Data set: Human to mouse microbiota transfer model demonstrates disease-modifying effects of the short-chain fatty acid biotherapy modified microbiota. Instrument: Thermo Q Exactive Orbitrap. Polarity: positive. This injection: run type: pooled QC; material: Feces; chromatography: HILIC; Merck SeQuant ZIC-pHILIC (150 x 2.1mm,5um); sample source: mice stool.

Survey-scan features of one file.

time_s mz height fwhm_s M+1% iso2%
307 373.233 1.2e7 14 20 -
307 297.144 1.0e7 26 15 -
310 306.149 1.9e7 15 13 11
311 349.152 2.0e7 15 18 -
311 311.160 6.7e6 16 - -
311 377.192 6.0e6 24 - -
317 238.071 7.6e6 28 - -
317 269.175 7.3e6 18 17 -
328 211.133 1.1e7 63 - -
331 288.108 4.4e7 108 - -
338 441.373 1.5e7 51 - -
338 457.368 1.0e7 66 34 -
350 231.171 6.0e6 11 14 -
355 272.113 7.7e6 85 - -
356 309.087 7.0e6 26 32 -
357 212.095 9.9e6 100 - -
358 203.139 8.8e6 75 - -
361 127.039 8.2e6 106 - -
364 219.087 8.6e6 77 11 10
365 271.081 1.6e8 109 14 -
365 289.111 6.0e6 79 - -
367 312.108 6.2e6 103 - -
372 271.061 3.3e7 81 18 -
376 255.065 8.8e7 67 17 2
376 114.091 7.3e6 69 - -
379 293.063 2.3e7 79 - -
380 100.076 1.3e8 94 - -
381 253.071 6.3e6 88 18 -
385 101.079 8.3e6 90 - -
444 271.061 1.8e7 17 18 2
452 340.260 3.1e7 11 37 -
453 255.066 8.7e7 7 15 2
453 387.249 7.3e6 7 24 -
453 453.344 1.7e8 6 26 4
453 679.512 8.5e7 6 43 9
453 227.176 4.6e7 5 10 2
453 470.371 3.6e7 6 28 -
453 496.341 1.2e7 6 30 -
453 696.538 1.2e7 6 44 11
453 475.326 8.1e6 5 27 -
453 400.139 7.0e6 5 23 -
454 613.283 1.8e7 5 27 16
454 225.124 8.7e6 11 - -
455 288.108 5.4e7 5 13 -
455 100.076 2.2e7 5 - -
455 454.295 1.8e7 5 21 -
455 302.306 6.2e6 10 22 -
456 271.082 1.9e8 5 14 -
456 440.278 2.8e7 5 26 -
456 417.203 1.6e7 5 23 -
456 312.108 1.3e7 5 - -
456 342.154 1.1e7 21 - -
456 236.092 1.1e7 5 - -
456 312.143 9.0e6 5 - -
456 324.143 8.1e6 10 - -
456 288.290 7.9e6 10 - -
456 380.134 6.9e6 6 30 -
456 426.262 6.7e6 5 - -
456 310.147 6.7e6 8 - -
456 310.129 6.0e6 11 - -
456 281.150 6.0e6 20 - -
457 160.097 1.6e8 5 7 -
457 123.056 1.1e8 4 6 -
457 303.134 3.1e7 5 24 -
457 344.280 2.1e7 5 20 -
457 382.150 1.8e7 5 19 -
457 142.087 1.6e7 5 - -
457 154.098 1.5e7 5 - -
457 235.119 1.3e7 5 - -
457 297.181 1.1e7 5 - -
457 591.319 9.2e6 4 31 -
457 127.039 9.0e6 6 - -
457 260.129 7.6e6 5 - -
457 426.322 7.0e6 14 34 -
457 127.050 6.7e6 5 - -
457 213.124 6.6e6 7 - -
457 294.097 6.2e6 6 - -
458 309.087 1.7e7 8 24 -
458 349.152 1.3e7 9 20 21
458 226.108 9.9e6 16 - -
458 246.171 9.6e6 10 12 -
458 306.149 9.0e6 9 - -
460 203.140 2.8e7 10 10 -
461 273.098 4.4e7 12 13 3
461 211.134 1.1e7 6 14 -
461 334.165 9.7e6 6 - -
461 271.061 6.6e6 24 - -
462 254.103 1.3e7 53 - -
462 218.093 9.2e6 7 20 -
462 233.150 8.2e6 21 - -
462 283.108 7.4e6 8 - -
462 255.146 2.1e7 10 9 -
462 200.092 1.0e7 14 9 -
462 308.173 6.8e6 11 - -
463 222.088 2.0e7 11 11 -
463 238.119 1.1e7 10 10 -
463 174.149 8.2e6 14 - -
464 116.071 2.7e7 10 7 -
464 180.066 1.4e7 13 10 -
464 506.279 1.1e7 11 33 -
464 285.144 6.6e6 11 - -
464 311.160 6.3e6 20 - -
466 244.118 1.2e7 68 - -
466 251.103 5.9e6 16 - -
467 140.082 7.5e6 12 - -
468 199.108 2.3e7 14 13 -
469 229.155 9.3e6 28 - -
470 258.109 3.6e7 13 12 -
470 224.103 2.3e7 16 11 -
471 166.087 6.0e6 15 - -
472 240.124 1.2e7 36 11 -
472 206.093 6.6e6 12 - -
472 451.164 8.3e6 18 24 -
472 151.062 8.1e6 11 - -
472 236.103 7.2e6 23 - -
472 351.168 6.1e6 21 - -
473 170.093 9.2e6 12 - -
474 253.119 1.1e7 19 - -
476 124.040 1.4e8 16 7 -
477 450.161 3.7e7 18 - -
477 241.071 1.5e7 15 13 -
477 455.117 6.6e6 17 - -
477 238.108 6.1e6 29 - -
480 230.103 6.6e7 25 12 -
481 206.082 1.4e7 14 - -
483 192.066 2.9e8 15 11 1
483 146.060 1.1e8 14 10 -
483 243.134 3.9e7 18 13 -
483 174.055 2.5e7 15 11 -
483 214.048 1.8e7 14 9 -
484 260.161 8.2e6 57 - -
487 186.124 5.1e7 13 9 -
487 212.104 2.4e7 46 - -
487 170.082 1.7e7 61 - -
487 189.124 1.5e7 54 - -
487 213.124 9.5e6 15 - -
491 227.103 2.7e7 123 - -
491 615.404 1.7e7 23 33 11
491 250.108 1.6e7 15 14 -
491 185.093 1.5e7 17 10 -
491 219.134 1.3e7 47 12 -
491 248.092 8.6e6 16 14 -
491 204.087 7.1e6 15 - -
491 224.092 6.4e6 37 - -
492 313.139 6.4e6 54 21 -
493 186.077 1.0e7 19 - -
495 178.090 6.5e7 16 8 5
496 113.071 7.6e6 12 - -
497 252.109 8.1e6 15 - -
498 133.097 1.4e7 12 7 -
499 176.092 7.1e6 15 - -
500 128.082 7.3e6 13 - -
501 158.082 1.8e7 59 8 -
503 218.103 1.4e7 33 9 -
505 219.087 1.0e7 16 - -
506 283.141 8.4e6 32 - -
510 336.156 6.7e6 18 - -
511 243.087 6.2e6 24 - -
512 192.089 1.6e7 16 8 -
512 297.145 1.6e7 87 - -
512 270.097 1.4e7 26 12 -
512 256.082 6.0e6 53 - -
513 234.099 2.4e7 17 10 -
515 238.072 1.4e7 15 12 -
515 328.138 7.1e6 27 - -
515 250.119 6.5e6 15 - -
515 214.119 6.5e6 25 - -
516 116.071 7.8e7 13 6 -
516 190.050 1.4e7 15 17 -
516 319.129 1.4e7 29 25 -
516 375.193 1.0e7 17 22 -
516 194.082 6.4e6 37 - -
517 134.081 1.2e7 15 - -
518 264.134 7.7e6 16 16 -
519 248.114 1.5e7 34 13 -
521 242.114 1.1e7 80 - -
521 204.124 8.6e6 51 - -
522 158.092 7.1e6 12 - -
522 98.060 6.5e6 15 - -
522 268.105 6.2e6 15 - -
523 220.118 2.2e7 42 10 -
524 175.083 6.2e6 12 - -
525 160.134 3.5e7 17 9 -
525 286.141 1.1e7 60 15 -
525 256.118 1.0e7 66 - -
527 229.119 6.7e7 21 11 1
527 200.092 2.4e7 23 11 -
530 126.055 1.0e7 84 - -
530 450.160 7.7e6 17 - -
530 172.097 1.8e7 27 9 -
532 222.116 4.2e7 15 11 6
532 236.092 7.8e6 34 - -
532 227.140 6.8e6 26 - -
533 349.161 6.9e6 58 - -
534 285.157 1.1e7 56 13 -
535 257.113 1.5e7 15 - -
538 300.120 7.3e6 21 19 -
538 130.159 6.6e6 44 - -
540 256.130 7.6e6 19 10 -
540 196.097 1.2e7 34 - -
541 384.177 7.2e6 24 - -
543 269.125 1.1e7 17 - -
543 230.150 7.7e6 18 - -
544 308.197 7.2e6 24 15 -
547 264.098 3.2e7 18 13 -
547 230.049 9.2e6 18 11 -
550 246.087 6.4e6 18 18 -
550 180.102 1.4e8 15 11 1
550 258.145 1.0e7 19 12 -
550 236.078 6.4e6 15 - -
553 214.108 1.2e7 31 - -
553 209.103 6.0e6 19 - -
554 171.077 3.9e7 25 9 -
554 150.113 7.4e6 18 - -
555 269.113 1.1e7 31 - -
555 231.085 1.0e7 25 - -
555 197.093 6.9e6 36 - -
558 238.119 1.9e7 19 - -
559 215.103 1.6e8 26 10 2
559 137.046 1.0e8 15 6 -
559 136.062 1.8e7 15 7 -
559 188.092 1.7e7 35 - -
559 271.129 1.0e7 22 - -
559 237.085 9.4e6 20 - -
559 156.066 8.1e6 45 - -
560 253.093 1.0e7 15 - -
560 373.233 6.9e6 49 - -
560 240.098 1.5e7 23 - -
560 450.161 7.9e6 24 - -
560 616.187 7.0e6 104 29 -
562 208.064 7.2e6 45 - -
563 268.118 1.3e7 35 - -
565 273.145 2.2e7 24 14 -
565 294.155 1.9e7 31 14 -
565 176.092 9.4e6 32 - -
565 278.089 7.0e6 19 - -
566 241.155 9.1e6 15 16 -
567 187.072 7.2e6 16 - -
568 146.081 1.6e7 15 6 -
570 325.151 8.6e6 29 - -
571 229.155 8.0e7 15 11 -
571 146.118 1.5e7 22 9 -
571 216.135 7.6e6 16 - -
572 166.073 2.7e7 15 6 -
572 112.039 6.0e6 11 - -
573 258.109 3.0e7 18 - -
573 114.066 9.4e6 15 - -
576 281.150 1.0e7 15 14 -
577 141.066 5.6e7 34 - -
577 206.103 3.4e7 19 - -
577 213.124 6.3e6 16 - -
578 294.181 8.0e6 19 17 -
580 144.102 2.0e7 17 8 -
580 158.118 6.5e6 15 - -
581 256.082 2.5e7 20 - -
581 144.066 6.8e6 19 - -
582 200.104 1.4e7 29 9 -
582 258.134 7.6e6 21 - -
586 190.108 1.5e7 49 10 -
587 271.141 1.0e8 17 12 -
587 174.077 1.9e7 51 - -
587 143.082 7.3e6 16 - -
588 174.113 1.2e7 17 11 -
588 260.067 7.6e6 18 - -
593 242.103 1.5e7 72 11 -
593 286.128 7.7e6 21 - -
594 166.087 2.6e8 15 10 -
594 120.081 7.2e7 14 9 -
594 176.114 1.8e7 15 - -
594 158.093 7.0e6 23 - -
596 186.088 1.7e7 20 - -
597 237.124 1.6e7 17 12 -
597 369.166 1.1e7 15 - -
597 287.124 8.7e6 62 - -
598 233.150 1.5e7 15 12 -
598 217.119 9.9e6 25 11 -
599 255.134 4.2e7 18 15 -
602 267.134 4.8e7 12 17 -
604 226.039 7.5e6 15 - -
609 259.129 2.7e7 19 - -
609 296.134 9.5e6 64 - -
609 334.092 8.5e6 17 23 -
609 184.097 8.4e6 16 13 -
609 245.113 6.3e6 29 - -
609 137.046 9.2e7 15 6 -
612 226.108 1.3e7 46 - -
614 112.051 1.1e8 15 5 -
615 228.098 4.6e7 15 10 -
615 455.189 1.7e7 11 22 9
616 230.114 2.0e7 61 11 -
616 275.197 1.4e7 15 18 -
616 284.136 7.1e6 15 - -
617 198.088 1.6e7 24 10 -
617 196.097 1.0e7 16 11 -
617 296.150 8.3e6 17 - -
620 174.022 4.3e7 13 7 -
622 272.113 1.8e7 65 - -
622 244.118 1.2e7 21 - -
622 255.145 1.0e7 14 - -
626 160.074 2.3e7 11 15 -
626 299.124 1.3e7 24 - -
626 144.102 1.3e7 20 9 -
627 140.071 4.1e7 15 7 -
627 319.140 1.2e7 12 14 -
629 285.108 6.9e6 15 - -
630 132.102 2.3e8 16 7 -
630 139.119 2.2e7 15 - -
630 86.096 1.1e7 8 - -
630 204.123 7.7e6 19 - -
630 467.251 7.7e6 12 29 -
631 315.167 5.6e7 15 15 -
631 366.166 1.4e7 15 - -
631 342.198 6.3e6 15 19 -
631 398.204 6.3e6 19 23 -
632 186.076 9.6e7 26 - -
632 335.181 4.8e7 14 17 3
632 280.140 1.5e7 27 14 -
632 342.139 1.5e7 22 13 -
632 227.073 6.3e6 35 - -
633 86.096 9.7e6 7 - -
633 210.088 7.6e6 26 - -
634 204.087 6.8e8 34 9 1
634 254.114 5.9e7 18 12 -
634 429.148 8.8e6 27 20 -
635 226.069 6.9e7 36 - -
635 168.066 1.8e7 19 12 -
636 187.080 8.5e6 28 11 -
637 228.051 9.2e6 18 - -
637 194.085 7.2e6 14 - -
638 141.066 1.8e8 23 8 -
638 234.099 1.6e7 26 12 -
638 262.129 1.1e7 54 - -
639 123.055 3.0e7 23 - -
639 192.139 7.9e6 63 - -
641 227.139 6.6e6 25 21 -
642 343.162 1.4e7 18 18 -
643 290.124 9.3e6 35 13 -
644 144.066 7.2e6 18 - -
644 261.096 6.0e6 57 - -
645 182.082 7.1e7 12 11 -
645 159.077 1.2e7 25 - -
646 232.118 7.7e6 44 - -
647 162.076 7.8e6 33 - -
649 162.055 1.2e8 15 10 -
649 190.050 3.2e7 15 13 -
649 437.096 7.1e6 12 - -
649 208.061 6.4e8 15 11 1
649 230.043 4.4e7 15 12 -
650 453.235 9.8e6 14 18 -
651 137.046 8.9e7 15 6 -
651 269.088 6.5e7 15 11 2
651 216.087 1.2e7 32 8 -
652 218.103 1.3e7 44 11 -
652 360.165 7.0e6 22 - -
653 130.086 5.3e7 15 7 -
653 274.140 2.7e7 22 - -
653 291.070 8.6e6 17 11 -
653 217.118 6.5e6 27 - -
654 152.057 3.1e7 16 5 -
654 268.105 2.3e7 16 - -
654 182.093 1.2e7 14 11 -
654 196.109 6.3e6 15 10 -
655 339.155 9.8e6 26 - -
655 295.142 5.9e6 15 - -
656 399.176 7.1e6 23 34 -
657 307.140 3.6e7 17 11 -
658 198.077 1.6e7 57 - -
659 301.151 2.5e7 35 - -
660 132.102 7.9e7 16 8 -
660 288.108 1.6e7 33 - -
663 139.119 1.2e7 17 - -
663 258.109 9.7e6 30 - -
665 161.092 4.4e7 15 9 -
665 236.092 8.0e6 16 - -
665 174.124 6.4e6 15 - -
666 303.155 1.2e7 16 16 -
669 118.086 1.9e8 19 6 1
669 139.050 2.5e7 20 - -
669 173.093 1.3e7 15 - -
669 184.072 8.8e6 25 - -
671 289.140 1.4e8 18 13 2
673 311.122 2.0e7 20 17 -
673 128.071 7.9e6 30 - -
673 204.033 7.3e6 16 - -
674 224.078 2.7e7 17 6 -
676 184.064 1.2e8 14 5 5
676 219.134 2.2e7 14 11 -
677 154.050 2.3e7 14 9 -
677 144.102 6.1e6 19 - -
678 374.157 6.3e6 46 - -
679 160.061 1.4e7 16 9 -
680 260.113 9.6e6 28 - -
680 150.059 9.4e7 15 6 -
680 133.032 1.6e7 14 - -
680 216.098 6.4e6 34 - -
681 170.082 3.5e7 16 9 -
683 156.072 6.7e6 15 - -
685 174.113 2.6e7 16 9 -
686 157.061 5.6e7 14 7 -
687 302.135 1.8e7 32 - -
